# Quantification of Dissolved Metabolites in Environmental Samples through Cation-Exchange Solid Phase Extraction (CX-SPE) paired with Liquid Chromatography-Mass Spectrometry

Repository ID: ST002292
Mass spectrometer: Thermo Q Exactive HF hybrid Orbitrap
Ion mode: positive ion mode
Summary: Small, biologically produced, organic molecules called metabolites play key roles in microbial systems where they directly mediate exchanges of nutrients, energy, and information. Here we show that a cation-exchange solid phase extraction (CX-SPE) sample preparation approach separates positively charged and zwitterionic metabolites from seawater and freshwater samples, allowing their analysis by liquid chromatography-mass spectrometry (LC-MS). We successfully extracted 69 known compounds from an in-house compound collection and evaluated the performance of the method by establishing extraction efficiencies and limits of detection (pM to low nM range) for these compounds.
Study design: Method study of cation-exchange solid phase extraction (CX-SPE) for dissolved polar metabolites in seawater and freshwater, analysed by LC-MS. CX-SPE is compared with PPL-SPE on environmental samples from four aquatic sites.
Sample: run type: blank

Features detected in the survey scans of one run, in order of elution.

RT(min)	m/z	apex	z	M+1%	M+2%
8.52	223.119	6.1e4	-	-	-
8.52	196.108	6.0e4	-	-	-
8.52	164.118	6.0e4	-	-	-
8.52	135.067	5.8e4	-	-	-
8.52	216.124	5.8e4	-	-	-
8.52	123.055	5.7e4	-	-	-
8.52	86.072	5.7e4	-	-	-
8.52	137.071	5.6e4	-	-	-
8.52	127.050	5.6e4	-	-	-
8.52	259.130	5.4e4	-	-	-
8.52	218.103	5.4e4	-	-	-
8.52	180.088	5.3e4	-	-	-
8.52	191.129	5.3e4	-	-	-
8.52	124.051	5.2e4	-	-	-
8.52	200.139	5.2e4	-	-	-
8.52	224.114	5.1e4	-	-	-
8.52	194.129	5.0e4	-	-	-
8.52	166.134	5.0e4	-	-	-
8.52	137.107	5.0e4	-	-	-
8.52	150.066	5.0e4	-	-	-
8.52	246.134	5.0e4	-	-	-
8.52	233.114	4.7e4	-	-	-
8.52	200.103	4.6e4	-	-	-
8.52	219.099	4.4e4	-	-	-
8.52	206.140	4.4e4	-	-	-
8.52	196.145	4.4e4	-	-	-
8.52	244.119	4.3e4	-	-	-
8.52	153.066	4.3e4	-	-	-
8.52	157.134	4.3e4	-	-	-
8.52	192.113	4.1e4	-	-	-
8.52	161.092	4.0e4	-	-	-
8.52	217.108	3.9e4	-	-	-
8.52	121.076	3.8e4	-	-	-
8.52	239.149	3.8e4	-	-	-
8.52	192.088	3.7e4	-	-	-
8.52	245.114	3.5e4	-	-	-
8.52	215.103	3.2e4	-	-	-
8.52	167.082	2.9e4	-	-	-
8.52	68.050	2.7e4	-	-	-
8.54	170.118	2.2e4	-	-	-
8.55	98.061	4.7e4	-	-	-
8.57	195.088	6.6e4	-	-	-
8.57	209.140	4.9e4	-	-	-
8.57	186.087	4.9e4	-	-	-
8.57	243.135	3.7e4	-	-	-
8.57	128.071	2.3e4	-	-	-
8.57	185.129	2.2e4	-	-	-
8.57	284.161	2.1e4	-	-	-
8.57	167.118	2.0e4	-	-	-
8.58	96.056	9.6e4	-	-	-
8.58	120.056	5.6e4	-	-	-
8.58	133.063	3.9e4	-	-	-
8.58	189.066	3.0e4	-	-	-
8.58	113.046	2.2e4	-	-	-
8.60	112.062	6.7e4	-	-	-
8.60	475.143	4.1e4	-	-	-
8.60	504.124	3.6e4	-	-	-
8.60	180.109	2.0e4	-	-	-
8.60	315.301	1.8e4	-	-	-
8.62	657.255	2.5e4	-	-	-
8.62	352.047	2.2e4	-	-	-
8.63	314.018	2.3e4	-	-	-
8.63	144.081	2.0e4	-	-	-
8.63	211.868	1.4e4	-	-	-
8.65	467.147	5.6e4	-	-	-
8.65	231.040	2.8e4	-	-	-
8.65	474.646	2.7e4	-	-	-
8.65	140.959	2.2e4	-	-	-
8.65	226.108	2.1e4	-	-	-
8.65	349.994	2.0e4	-	-	-
8.65	525.106	1.9e4	-	-	-
8.65	152.071	1.9e4	-	-	-
8.65	94.053	1.4e4	-	-	-
8.66	136.971	2.6e4	-	-	-
8.66	411.260	2.5e4	-	-	-
8.66	123.081	2.3e4	-	-	-
8.66	96.058	2.2e4	-	-	-
8.66	401.248	2.1e4	-	-	-
8.66	186.221	1.9e4	-	-	-
8.66	430.022	1.9e4	-	-	-
8.66	397.580	1.8e4	-	-	-
8.66	212.322	1.5e4	-	-	-
8.68	251.055	6.2e4	-	-	-
8.68	289.176	1.7e4	-	-	-
8.68	168.065	1.5e4	-	-	-
8.69	252.025	2.0e4	-	-	-
8.69	350.612	1.7e4	-	-	-
8.71	579.688	3.3e4	1	46	-
8.71	144.928	2.7e4	-	-	-
8.71	82.945	2.1e4	-	-	-
8.71	532.720	2.0e4	-	-	-
8.72	236.081	6.6e4	-	-	-
8.72	216.066	2.9e4	-	-	-
8.72	278.903	2.0e4	-	-	-
8.72	224.128	2.0e4	-	-	-
8.72	217.089	1.9e4	-	-	-
8.72	178.986	1.5e4	-	-	-
8.72	371.229	1.5e4	-	-	-
8.74	177.036	1.2e5	-	-	-
8.74	106.053	5.3e4	-	-	-
